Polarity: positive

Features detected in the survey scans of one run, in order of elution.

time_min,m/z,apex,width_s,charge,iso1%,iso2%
14.73,504.444,2.4e1,5,-,-,-
14.73,495.460,2.1e1,3,-,-,-
14.74,622.618,2.9e1,3,-,-,-
14.74,112.512,2.8e1,5,-,-,-
14.74,644.591,2.3e1,4,-,-,-
14.74,454.424,2.2e1,5,-,-,-
14.74,666.670,1.7e1,6,-,-,-
14.74,969.542,1.5e1,3,-,-,-
14.74,271.102,1.4e1,4,-,-,-
14.75,620.592,3.1e1,4,-,-,-
14.75,542.543,2.0e1,3,-,-,-
14.75,511.488,1.5e1,5,-,-,-
14.75,553.529,1.5e1,4,-,-,-
14.76,485.279,5.9e1,9,-,-,-
14.76,507.460,1.6e1,3,-,-,-
14.76,573.488,1.5e1,5,-,-,-
14.76,468.445,3.3e1,6,-,-,-
14.76,618.584,3.0e1,7,-,-,-
14.76,100.013,1.9e1,5,-,-,-
14.76,565.535,1.5e1,4,-,-,-
14.77,508.257,6.2e1,3,-,-,-
14.77,144.979,2.3e1,11,-,-,-
14.77,484.476,2.2e1,13,-,-,-
14.77,519.460,2.0e1,5,-,-,-
14.77,623.621,1.5e1,13,-,-,-
14.77,609.600,1.5e1,5,-,-,-
14.78,532.481,3.1e1,2,-,-,-
14.78,454.433,1.8e1,7,-,-,-
14.79,522.494,4.8e1,13,-,-,-
14.79,672.624,1.8e1,5,-,-,-
14.79,537.511,1.8e1,10,-,-,-
14.79,521.482,1.8e1,3,-,-,-
14.79,525.498,1.5e1,8,-,-,-
14.80,606.586,3.6e1,6,-,-,-
14.80,291.613,1.3e1,4,-,-,-
14.81,541.189,7.0e1,16,-,-,-
14.81,223.985,3.3e1,8,-,-,-
14.81,376.321,2.3e1,5,-,-,-
14.81,596.610,2.2e1,5,-,-,-
14.81,490.437,1.6e1,4,-,-,-
14.81,633.594,1.6e1,5,-,-,-
14.82,592.570,4.3e1,7,-,-,-
14.82,468.454,2.7e1,4,-,-,-
14.82,548.497,2.7e1,4,-,-,-
14.82,558.499,2.2e1,3,-,-,-
14.82,646.610,2.1e1,9,-,-,-
14.82,609.185,2.0e1,3,-,-,-
14.82,568.569,2.0e1,3,-,-,-
14.82,495.456,1.6e1,3,-,-,-
14.82,687.125,1.4e1,4,-,-,-
14.82,552.545,3.5e1,5,-,-,-
14.82,376.312,2.4e1,5,-,-,-
14.82,484.461,2.2e1,5,-,-,-
14.82,576.524,2.1e1,5,-,-,-
14.83,508.268,7.9e1,17,-,-,-
14.83,534.496,3.9e1,2,-,-,-
14.83,546.496,3.5e1,5,-,-,-
14.83,622.605,3.1e1,7,-,-,-
14.83,492.441,3.0e1,5,-,-,-
14.83,634.597,2.7e1,5,-,-,-
14.83,544.482,2.4e1,7,-,-,-
14.83,662.644,2.1e1,9,-,-,-
14.84,578.554,4.1e1,7,-,-,-
14.84,526.517,3.1e1,3,-,-,-
14.84,492.449,2.9e1,5,-,-,-
14.84,674.623,2.3e1,9,-,-,-
14.84,630.584,2.0e1,6,-,-,-
14.84,452.411,1.6e1,4,-,-,-
14.85,518.453,3.2e1,5,-,-,-
14.86,550.521,4.0e1,4,-,-,-
14.86,608.595,3.9e1,5,-,-,-
14.86,542.559,1.8e1,4,-,-,-
14.87,508.262,6.7e1,12,-,-,-
14.87,564.544,3.4e1,18,-,-,-
14.87,110.014,2.1e1,13,-,-,-
14.87,595.610,2.0e1,4,-,-,-
14.87,581.574,1.6e1,7,-,-,-
14.87,672.631,1.6e1,3,-,-,-
14.87,596.593,3.8e1,6,-,-,-
14.87,352.174,3.7e1,5,-,-,-
14.87,634.617,3.4e1,5,1,56,-
14.87,493.447,1.8e1,4,-,-,-
14.89,580.567,4.8e1,9,-,-,-
14.89,529.235,4.5e1,7,-,-,-
14.89,186.975,4.5e1,8,-,-,-
14.89,508.481,4.5e1,11,-,-,-
14.89,554.546,3.8e1,11,-,-,-
14.89,524.515,3.5e1,4,-,-,-
14.89,646.619,2.8e1,6,-,-,-
14.89,580.195,1.6e1,4,-,-,-
14.90,540.534,3.6e1,4,-,-,-
14.90,562.525,3.3e1,7,-,-,-
14.90,607.589,2.5e1,3,-,-,-
14.90,563.519,1.6e1,6,-,-,-
14.90,561.517,1.6e1,4,-,-,-
14.91,182.959,5.1e1,30,-,-,-
14.91,660.634,2.2e1,7,-,-,-
14.91,101.008,1.8e1,6,-,-,-
14.92,602.556,3.2e1,7,-,-,-
14.92,638.621,2.2e1,5,-,-,-
14.92,304.965,2.1e1,3,-,-,-
14.92,486.488,1.4e1,5,-,-,-
14.93,576.537,4.1e1,4,1,50,-
14.93,484.470,3.2e1,4,-,-,-
14.93,651.640,1.7e1,5,-,-,-
14.93,597.622,1.4e1,6,-,-,-
14.93,562.510,4.6e1,7,-,-,-
14.93,504.446,2.3e1,6,-,-,-
14.93,478.437,2.3e1,4,-,-,-
14.93,547.492,2.2e1,4,-,-,-
14.93,113.965,1.5e1,5,-,-,-
14.94,618.584,4.3e1,10,-,-,-
14.94,492.447,3.8e1,4,-,-,-
14.94,650.648,2.9e1,8,-,-,-
14.94,551.536,2.5e1,4,-,-,-
14.94,241.881,2.2e1,8,-,-,-
14.94,519.449,2.0e1,9,-,-,-
14.94,453.775,2.0e1,6,-,-,-
14.94,542.197,2.0e1,4,-,-,-
14.94,481.454,1.7e1,6,-,-,-
14.95,548.510,5.5e1,10,-,-,-
14.95,533.476,2.4e1,6,-,-,-
14.96,552.537,4.8e1,4,-,-,-
14.96,636.614,3.5e1,9,-,-,-
14.96,511.501,2.2e1,7,-,-,-
14.96,555.563,1.9e1,7,-,-,-
14.96,500.499,1.6e1,5,-,-,-
14.97,578.548,5.2e1,8,-,-,-
14.97,572.500,2.6e1,4,-,-,-
14.97,559.492,1.8e1,9,-,-,-
14.98,608.601,5.5e1,8,-,-,-
14.98,574.514,3.0e1,7,-,-,-
14.98,141.952,2.4e1,8,-,-,-
14.98,591.555,2.0e1,3,-,-,-
14.98,490.431,1.9e1,8,-,-,-
14.98,647.422,1.8e1,5,-,-,-
14.98,594.585,4.9e1,13,-,-,-
14.98,634.615,3.5e1,4,-,-,-
14.98,523.491,3.4e1,8,-,-,-
14.98,632.601,2.9e1,17,-,-,-
14.98,495.459,2.3e1,6,-,-,-
14.98,570.481,1.8e1,6,-,-,-
14.98,693.666,1.4e1,3,-,-,-
14.99,245.876,3.3e1,7,-,-,-
14.99,523.503,2.4e1,7,-,-,-
14.99,586.525,2.3e1,10,-,-,-
14.99,656.578,2.0e1,4,-,-,-
14.99,665.665,1.6e1,5,-,-,-
14.99,615.550,1.5e1,5,-,-,-
15.00,508.473,6.4e1,16,-,-,-
15.00,520.477,4.7e1,15,-,-,-
15.00,583.568,3.3e1,5,-,-,-
15.00,588.531,3.1e1,5,1,55,-
15.00,535.494,2.7e1,7,-,-,-
15.01,482.459,4.4e1,10,1,37,-
15.01,647.441,1.9e1,5,-,-,-
15.01,113.957,1.5e1,6,-,-,-
15.02,243.881,7.7e1,27,-,-,-
15.02,376.309,7.5e1,8,-,-,-
15.02,506.461,4.7e1,25,-,-,-
15.02,562.519,4.6e1,5,-,-,-
15.02,551.527,3.0e1,5,-,-,-
15.02,314.274,2.6e1,6,-,-,-
15.02,656.598,1.6e1,4,-,-,-
15.03,606.588,5.0e1,8,-,-,-
15.03,560.505,4.1e1,10,-,-,-
15.03,596.587,3.8e1,4,-,-,-
15.03,157.081,3.7e1,15,-,-,-
15.03,642.495,2.4e1,4,-,-,-
15.03,497.471,2.1e1,5,-,-,-
15.04,590.555,4.2e1,3,-,-,-
15.04,529.245,4.1e1,10,-,-,-
15.04,558.489,3.5e1,8,-,-,-
15.04,468.446,3.3e1,10,1,34,-
15.04,624.627,3.0e1,2,-,-,-
15.04,138.971,3.0e1,8,-,-,-
15.04,660.619,2.6e1,7,-,-,-
15.04,621.597,2.4e1,12,-,-,-
15.04,100.953,1.8e1,7,-,-,-
15.04,281.236,1.6e1,4,-,-,-
15.04,524.501,4.9e1,8,-,-,-
15.04,478.448,3.0e1,3,-,-,-
15.04,581.566,3.0e1,5,-,-,-
15.04,354.333,2.5e1,4,-,-,-
15.04,569.563,2.4e1,4,-,-,-
15.04,521.483,2.3e1,6,-,-,-
15.04,598.608,1.6e1,3,-,-,-
15.05,564.530,5.8e1,4,-,-,-
15.05,592.570,5.6e1,7,-,-,-
15.05,534.485,5.3e1,4,-,-,-
15.05,582.575,4.1e1,10,-,-,-
15.05,284.902,2.6e1,5,-,-,-
15.06,526.516,4.1e1,3,1,50,-
15.06,508.255,3.7e1,3,-,-,-
15.06,674.658,2.8e1,8,1,57,-
15.06,509.481,2.7e1,6,-,-,-
15.06,605.566,2.3e1,5,-,-,-
15.06,101.005,2.3e1,4,-,-,-
15.06,167.981,1.5e1,6,-,-,-
15.07,566.556,5.7e1,4,-,-,-
15.07,604.576,5.7e1,5,-,-,-
15.07,650.642,3.5e1,5,1,54,-
15.07,518.460,3.5e1,12,-,-,-
15.07,658.618,2.5e1,8,-,-,-
15.07,154.966,1.5e1,4,-,-,-
15.08,606.581,5.6e1,7,-,-,-
15.08,520.469,5.3e1,5,-,-,-
15.08,144.980,4.9e1,13,-,-,-
15.08,546.489,4.7e1,10,-,-,-
15.08,623.600,2.2e1,3,-,-,-
15.08,603.422,1.6e1,6,-,-,-
15.08,286.903,1.5e1,5,-,-,-
15.09,496.466,5.2e1,4,-,-,-
15.09,115.964,5.0e1,10,-,-,-
15.09,512.509,3.7e1,3,-,-,-
15.09,508.263,3.6e1,6,-,-,-
15.09,600.536,2.9e1,5,-,-,-
15.09,146.976,2.4e1,4,-,-,-
15.09,541.547,2.1e1,4,-,-,-
15.09,714.686,1.5e1,6,-,-,-
15.09,593.572,2.7e1,8,-,-,-
15.09,530.463,2.4e1,7,-,-,-
15.09,531.261,1.6e1,4,-,-,-
15.10,494.460,5.0e1,6,-,-,-
15.10,186.976,4.9e1,3,-,-,-
15.10,115.962,4.9e1,31,-,-,-
15.10,223.983,4.7e1,18,-,-,-
15.10,165.990,3.6e1,16,-,-,-
15.10,484.472,3.6e1,4,-,-,-
15.10,563.530,3.1e1,9,-,-,-
15.10,100.953,2.8e1,5,-,-,-
15.10,605.572,2.5e1,3,-,-,-
15.10,541.537,2.1e1,5,-,-,-
15.10,700.668,2.1e1,7,-,-,-
15.10,555.546,2.0e1,4,-,-,-
15.10,666.671,1.9e1,6,-,-,-
15.10,113.967,1.7e1,6,-,-,-
15.10,440.416,1.4e1,5,-,-,-
15.11,506.455,5.2e1,6,-,-,-
15.11,546.485,4.7e1,4,-,-,-
15.11,638.648,3.1e1,8,-,-,-
15.11,664.667,2.9e1,6,-,-,-
15.11,603.396,2.0e1,5,-,-,-
15.11,765.463,1.4e1,3,-,-,-
15.12,145.953,6.4e1,37,-,-,-
15.12,624.617,4.4e1,5,-,-,-
15.12,572.500,3.7e1,9,-,-,-
15.12,525.512,2.9e1,4,-,-,-
15.13,608.590,5.5e1,11,-,-,-
15.13,532.472,3.7e1,5,-,-,-
15.13,609.605,3.2e1,6,-,-,-
15.13,583.606,2.2e1,5,-,-,-
15.13,187.981,1.3e1,6,-,-,-
15.14,554.542,4.8e1,7,-,-,-
15.14,571.494,2.0e1,5,-,-,-
15.15,580.567,7.2e1,10,-,-,-
15.15,480.445,4.0e1,6,-,-,-
15.15,165.986,3.3e1,5,-,-,-
15.15,554.426,3.3e1,3,-,-,-
15.15,146.980,2.6e1,5,-,-,-
15.15,545.494,2.0e1,5,-,-,-
15.15,649.629,1.7e1,3,-,-,-
15.15,602.548,4.5e1,7,-,-,-
15.15,101.505,4.1e1,24,-,-,-
15.15,619.579,2.8e1,7,-,-,-
15.15,137.960,1.7e1,10,-,-,-
15.16,510.493,6.8e1,10,-,-,-
15.16,482.457,4.5e1,15,-,-,-
15.16,561.499,2.2e1,3,-,-,-
15.17,526.521,4.8e1,6,-,-,-
15.17,584.568,3.7e1,5,-,-,-
15.17,610.599,3.6e1,6,-,-,-
15.17,607.578,2.6e1,14,-,-,-
15.17,466.433,2.3e1,6,-,-,-
15.17,117.960,2.2e1,4,-,-,-
15.17,585.502,1.6e1,5,-,-,-
15.18,512.504,5.0e1,4,-,-,-
15.18,142.986,3.3e1,7,-,-,-
15.18,692.679,2.6e1,5,-,-,-
15.18,541.190,2.6e1,5,-,-,-
15.18,513.515,1.8e1,5,-,-,-
15.18,691.699,1.6e1,4,-,-,-
15.19,112.514,7.8e1,42,-,-,-
15.19,592.565,6.4e1,6,-,-,-
15.19,548.503,6.2e1,11,1,53,-
15.19,562.523,5.9e1,9,-,-,-
15.19,520.472,5.1e1,6,-,-,-
15.19,652.641,2.5e1,4,-,-,-
15.19,605.556,2.4e1,4,-,-,-
15.19,490.425,2.0e1,7,-,-,-
15.19,167.984,1.9e1,4,-,-,-
15.19,679.668,1.7e1,5,-,-,-
15.20,140.991,8.3e1,16,-,-,-
15.20,110.013,2.6e1,7,-,-,-
15.20,578.544,6.3e1,4,-,-,-
15.20,568.562,5.6e1,22,-,-,-
15.20,622.615,5.2e1,5,-,-,-
15.20,634.612,5.2e1,9,-,-,-
15.20,608.605,4.7e1,3,-,-,-
15.20,642.590,3.6e1,4,-,-,-
15.20,676.666,3.3e1,8,-,-,-
15.20,509.487,2.4e1,4,-,-,-
15.20,589.527,2.1e1,4,-,-,-
15.20,531.260,1.9e1,7,-,-,-
15.20,529.232,1.7e1,4,-,-,-
15.21,223.981,4.8e1,8,-,-,-
15.21,515.347,4.4e1,5,-,-,-
15.21,535.503,2.7e1,5,-,-,-
15.21,623.627,2.4e1,3,-,-,-
15.21,570.558,2.3e1,3,-,-,-
15.21,661.622,2.2e1,5,-,-,-
15.21,555.560,2.2e1,3,-,-,-
15.21,651.651,2.0e1,4,-,-,-
15.21,101.962,1.8e1,14,-,-,-
15.21,125.970,1.3e1,4,-,-,-
15.22,182.958,7.8e1,30,-,-,-
15.22,369.290,6.7e1,6,1,21,-
15.22,588.535,4.8e1,13,-,-,-
15.22,648.629,4.7e1,21,-,-,-
15.22,662.648,3.9e1,5,-,-,-
15.22,532.471,3.9e1,4,-,-,-
15.22,577.536,3.4e1,13,-,-,-
15.22,600.531,3.1e1,5,-,-,-
15.22,500.513,2.3e1,8,-,-,-
15.22,103.957,1.7e1,11,-,-,-
15.22,531.450,1.5e1,5,-,-,-
15.22,613.529,1.4e1,4,-,-,-
15.23,618.583,5.6e1,6,1,43,-
15.23,644.590,4.6e1,11,-,-,-
15.23,114.012,2.5e1,17,-,-,-
15.23,143.068,2.4e1,20,-,-,-
15.23,110.016,2.4e1,30,-,-,-
15.23,706.674,1.8e1,10,-,-,-
15.24,536.502,7.9e1,3,-,-,-
15.24,140.993,7.5e1,4,-,-,-
15.24,606.587,6.6e1,11,-,-,-
15.24,597.592,2.9e1,5,-,-,-
15.24,528.528,2.3e1,5,-,-,-
15.24,507.463,2.1e1,5,-,-,-
15.25,100.009,5.9e1,33,-,-,-
15.25,494.459,5.8e1,7,-,-,-
15.25,518.454,3.5e1,4,-,-,-
15.25,565.545,3.3e1,6,-,-,-
15.25,575.516,3.1e1,8,-,-,-
15.25,688.666,2.6e1,4,-,-,-
15.25,124.963,1.3e1,5,-,-,-
15.25,552.542,7.6e1,5,-,-,-
15.25,540.528,6.1e1,5,-,-,-
15.25,551.527,4.2e1,3,-,-,-
15.25,558.492,3.7e1,9,-,-,-
15.25,676.645,2.8e1,5,-,-,-
15.25,100.955,2.1e1,8,-,-,-
15.26,508.477,6.9e1,12,-,-,-
15.26,566.553,6.6e1,8,-,-,-
15.26,526.522,5.8e1,6,-,-,-
15.26,602.553,5.1e1,3,-,-,-
15.26,165.986,3.4e1,10,-,-,-
15.26,544.465,2.9e1,4,-,-,-
15.27,101.007,3.6e1,24,-,-,-
15.27,586.528,3.5e1,5,-,-,-
15.27,138.975,3.4e1,10,-,-,-
15.27,609.595,3.3e1,5,-,-,-
15.27,644.603,3.2e1,7,-,-,-
15.27,661.628,2.6e1,3,-,-,-
15.27,456.449,2.0e1,9,-,-,-
15.28,549.509,4.2e1,16,-,-,-
15.28,572.495,4.1e1,3,-,-,-
15.28,607.579,3.2e1,3,-,-,-
15.28,102.507,1.4e1,6,-,-,-
15.29,574.526,6.0e1,6,-,-,-
15.29,471.310,6.0e1,6,-,-,-
15.29,537.505,4.9e1,4,-,-,-
15.29,664.652,3.6e1,7,-,-,-
15.29,589.537,2.9e1,3,-,-,-
15.29,703.679,1.4e1,7,-,-,-
15.30,580.573,7.1e1,8,-,-,-
15.30,560.508,5.1e1,6,-,-,-
15.30,498.487,4.4e1,7,-,-,-
15.30,468.441,3.6e1,9,-,-,-
15.30,628.571,3.4e1,9,-,-,-
15.30,541.537,2.9e1,7,-,-,-
15.30,591.551,2.7e1,4,-,-,-
15.30,453.776,2.6e1,6,-,-,-
15.30,188.968,1.5e1,6,-,-,-
15.31,243.881,5.3e1,16,-,-,-
15.31,596.588,5.2e1,5,-,-,-
15.31,568.566,5.0e1,3,-,-,-
15.31,593.578,3.4e1,7,-,-,-
15.31,513.516,2.2e1,3,-,-,-
15.31,113.958,1.5e1,5,-,-,-
15.31,634.614,6.7e1,5,-,-,-
15.31,551.518,3.9e1,5,-,-,-
15.31,525.501,3.8e1,8,-,-,-
15.31,563.520,3.6e1,4,-,-,-
15.31,484.470,3.6e1,11,-,-,-
15.31,515.338,2.4e1,3,-,-,-
15.31,505.237,1.5e1,6,-,-,-
15.32,566.546,7.5e1,7,-,-,-
15.32,615.248,3.7e1,3,-,-,-
15.32,595.580,3.6e1,5,-,-,-
